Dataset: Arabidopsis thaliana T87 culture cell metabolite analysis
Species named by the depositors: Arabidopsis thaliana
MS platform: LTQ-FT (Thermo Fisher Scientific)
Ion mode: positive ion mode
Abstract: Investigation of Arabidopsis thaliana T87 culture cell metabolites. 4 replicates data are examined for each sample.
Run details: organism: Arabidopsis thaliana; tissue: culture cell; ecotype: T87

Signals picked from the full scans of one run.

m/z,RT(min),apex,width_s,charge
295.267,15.37,1.5e4,17,-
436.343,15.37,1.0e4,39,-
294.267,15.37,8.4e3,12,-
251.102,15.39,1.2e4,5,-
210.076,15.44,4.2e4,17,-
419.145,15.44,1.1e4,6,-
210.074,15.44,1.1e4,7,-
267.097,15.45,8.7e3,19,-
250.209,15.45,6.8e3,7,-
207.159,15.45,6.2e3,7,-
251.102,15.47,2.0e4,17,-
226.071,15.47,1.4e4,12,-
360.129,15.47,8.7e3,8,-
391.284,15.47,7.1e3,26,-
252.217,15.48,2.4e4,83,-
295.267,15.50,1.3e4,10,-
271.188,15.51,9.7e3,10,-
240.180,15.53,9.8e3,14,-
252.216,15.56,1.4e4,7,-
417.127,15.56,1.3e4,8,-
433.128,15.62,6.6e3,10,-
515.720,15.66,1.7e4,8,-
207.141,15.66,7.7e3,8,-
372.238,15.67,2.4e4,7,-
508.203,15.67,1.7e4,13,-
331.162,15.67,1.2e4,11,-
556.364,15.69,1.8e4,10,-
414.278,15.69,1.4e4,8,-
515.218,15.70,3.6e4,6,-
460.182,15.70,2.9e4,8,-
714.236,15.70,1.9e4,7,-
534.192,15.70,1.8e4,8,-
207.111,15.72,2.3e4,10,-
448.128,15.73,1.6e4,9,-
976.364,15.79,1.6e4,6,-
1105.409,15.81,4.3e4,8,1
1103.395,15.82,1.0e4,6,-
553.208,15.86,2.9e4,7,2
252.217,15.86,2.4e4,24,-
249.206,15.87,2.2e4,9,-
